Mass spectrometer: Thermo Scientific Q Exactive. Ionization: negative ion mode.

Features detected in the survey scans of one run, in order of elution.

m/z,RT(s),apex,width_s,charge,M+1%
283.078,248,1.6e5,23,-,-
417.322,248,5.4e4,69,-,-
135.895,248,5.3e4,15,-,-
116.007,248,5.2e4,64,-,-
356.171,248,4.8e4,15,-,-
124.051,249,2.6e5,3,-,-
187.097,249,1.6e5,34,-,-
127.076,249,6.9e4,40,-,-
105.960,249,6.1e4,89,-,-
149.024,249,5.1e4,71,-,-
223.028,249,4.9e4,73,-,-
236.052,249,4.6e4,7,-,-
173.056,249,1.0e5,14,-,-
123.964,250,2.1e5,9,-,-
167.021,250,1.7e5,10,-,-
215.051,250,5.7e4,72,-,-
491.115,250,5.6e4,10,-,-
190.016,250,4.9e4,149,-,-
86.997,252,8.5e4,82,-,-
366.101,252,7.6e4,21,-,-
130.040,252,4.2e5,5,-,-
145.051,252,1.9e5,114,-,-
311.168,252,1.8e5,73,-,-
430.390,252,1.4e5,69,-,-
389.291,252,9.2e4,63,-,-
235.181,252,8.4e4,71,-,-
87.003,252,8.3e4,28,-,-
191.108,252,8.1e4,71,-,-
315.254,252,6.5e4,69,-,-
226.075,252,5.6e4,18,-,-
339.200,252,5.5e4,29,-,-
199.170,253,4.0e5,71,1,13
205.159,253,2.7e5,55,-,-
87.045,253,2.6e5,71,-,-
185.154,253,9.4e4,70,-,-
117.004,253,7.1e4,144,-,-
96.977,253,4.7e4,30,-,-
171.066,253,2.2e5,32,-,-
115.007,253,2.1e5,175,-,-
130.039,254,3.9e5,4,-,-
129.092,254,1.9e5,70,-,-
115.077,254,4.1e5,70,-,-
151.043,254,6.2e4,77,-,-
120.067,254,4.8e4,24,-,-
101.061,256,4.2e5,70,-,-
265.075,256,1.4e5,74,-,-
211.134,256,2.3e5,73,-,-
118.994,256,1.4e5,9,-,-
247.166,256,1.3e5,15,-,-
158.127,256,9.1e4,64,-,-
297.152,256,7.2e4,64,-,-
181.091,256,6.4e4,28,-,-
299.201,256,5.1e4,28,-,-
251.148,256,5.0e4,72,-,-
70.004,257,5.6e4,44,-,-
250.145,259,2.2e5,134,-,-
72.009,259,1.7e5,85,-,-
178.072,259,2.2e5,31,-,-
152.035,259,1.2e5,176,-,-
133.077,259,5.2e4,101,-,-
176.168,259,4.7e4,27,-,-
269.248,260,1.1e5,67,1,20
91.030,260,5.1e4,4,-,-
206.163,260,5.1e4,40,-,-
136.991,260,4.6e4,54,-,-
346.260,260,5.2e4,68,-,-
102.056,261,2.3e5,33,-,-
177.096,262,4.8e5,28,-,-
118.041,262,1.1e5,150,-,-
105.046,262,4.5e4,11,-,-
241.086,262,3.4e5,33,-,-
241.217,262,1.3e5,100,-,-
171.139,263,3.2e5,95,-,-
165.040,263,1.5e5,36,-,-
396.348,263,5.9e4,39,-,-
124.052,263,1.4e5,15,-,-
119.008,263,7.9e4,132,-,-
130.040,264,2.1e5,3,-,-
149.047,264,1.0e5,3,-,-
118.993,265,1.7e5,12,-,-
163.040,265,9.2e4,70,-,-
179.989,265,5.1e4,49,-,-
151.061,266,1.4e5,154,-,-
213.186,266,9.4e4,61,-,-
178.097,266,5.4e4,25,-,-
241.156,266,4.3e5,85,-,-
156.001,266,1.6e5,86,-,-
152.048,267,1.1e5,33,-,-
143.108,267,3.6e5,91,-,-
122.025,269,8.7e4,11,-,-
179.067,269,2.1e5,34,-,-
212.059,269,5.1e4,36,-,-
234.158,269,5.0e4,95,-,-
180.144,272,5.1e4,62,-,-
122.025,272,1.0e5,7,-,-
297.145,274,2.3e5,28,1,16
119.050,274,7.7e4,36,-,-
165.034,274,7.3e4,34,-,-
81.046,274,4.6e4,62,-,-
96.962,276,5.5e4,8,-,-
122.025,278,8.9e4,4,-,-
96.962,281,5.9e4,7,-,-
242.159,282,6.2e4,72,-,-
79.957,283,1.9e5,7,-,-
106.041,284,4.1e5,2,-,-
91.030,284,4.7e4,5,-,-
149.047,284,4.7e4,5,-,-
167.010,285,6.6e4,64,-,-
122.025,286,8.3e4,8,-,-
182.138,288,6.0e4,76,-,-
148.952,289,8.7e4,14,-,-
122.025,289,1.1e5,7,-,-
165.040,289,9.5e4,4,-,-
119.050,291,6.3e4,11,-,-
238.025,291,6.3e4,34,-,-
138.020,291,4.2e5,174,-,-
222.015,291,2.2e5,53,-,-
108.046,291,1.1e5,80,-,-
126.905,292,3.9e5,8,-,-
254.015,292,1.3e5,45,-,-
146.025,292,9.8e4,88,-,-
181.966,294,1.5e5,48,-,-
165.041,294,9.6e4,5,-,-
210.999,296,1.6e5,59,-,-
180.030,297,4.9e4,82,-,-
96.962,297,5.0e4,3,-,-
265.044,298,1.3e5,33,-,-
183.963,298,5.2e4,47,-,-
94.030,300,8.8e4,176,-,-
165.041,301,9.3e4,16,-,-
148.952,301,9.3e4,9,-,-
140.963,301,9.3e4,22,-,-
440.959,301,5.3e4,21,-,-
116.031,302,1.7e5,15,-,-
297.243,302,8.8e4,69,-,-
122.025,302,8.8e4,2,-,-
210.981,302,5.0e4,41,-,-
90.010,302,4.5e4,173,-,-
225.015,302,4.1e5,30,1,8
124.984,302,2.8e5,24,-,-
183.037,302,9.3e4,13,-,-
101.981,303,8.3e4,23,-,-
172.958,303,6.0e4,11,-,-
213.015,303,5.5e4,15,-,-
111.020,304,1.8e5,114,-,-
166.014,304,1.0e5,76,-,-
145.971,304,6.2e4,11,-,-
134.866,305,3.4e5,38,-,-
355.982,305,1.3e5,22,-,-
148.970,305,6.0e4,42,-,-
118.030,305,4.8e4,80,-,-
214.880,305,4.6e4,13,-,-
122.025,307,9.4e4,5,-,-
271.228,307,4.4e4,23,-,-
293.176,307,3.0e5,18,-,-
209.949,307,2.8e5,10,-,-
119.947,307,1.2e5,32,-,-
293.962,307,1.0e5,21,-,-
183.004,308,2.7e5,73,-,-
119.076,308,1.9e5,4,-,-
224.165,308,8.5e4,35,-,-
126.905,308,4.4e5,5,-,-
105.955,308,1.3e5,9,-,-
253.144,308,1.2e5,8,-,-
227.165,308,6.4e4,13,-,-
173.118,308,5.8e4,61,-,-
213.149,309,1.0e5,6,-,-
159.102,309,7.7e4,11,-,-
270.207,309,7.1e4,4,-,-
267.090,309,6.3e4,69,-,-
215.015,309,6.1e4,32,-,-
123.056,309,5.7e4,41,-,-
256.155,309,4.9e4,4,-,-
171.103,310,2.1e5,173,-,-
151.040,310,1.6e5,160,-,-
327.063,310,1.3e5,39,-,-
199.134,310,7.3e4,9,-,-
163.076,310,6.6e4,54,-,-
241.144,310,5.4e4,5,-,-
120.035,310,2.8e5,112,-,-
119.077,310,2.1e5,20,-,-
211.097,310,1.6e5,5,-,-
122.025,310,1.0e5,4,-,-
165.019,311,3.1e5,8,1,9
202.048,311,1.5e5,39,-,-
87.020,311,9.1e4,172,-,-
167.071,311,8.4e4,12,-,-
181.009,311,8.3e4,29,-,-
185.118,311,7.5e4,143,-,-
126.936,311,4.8e4,16,-,-
160.935,311,4.7e4,45,-,-
262.069,311,1.7e5,35,-,-
135.045,311,1.6e5,24,-,-
148.952,311,8.6e4,46,-,-
305.172,311,7.5e4,8,-,-
145.087,311,6.8e4,22,-,-
173.045,311,6.6e4,43,-,-
116.031,312,1.9e5,11,-,-
290.103,312,1.2e5,5,-,-
164.035,312,8.5e4,60,-,-
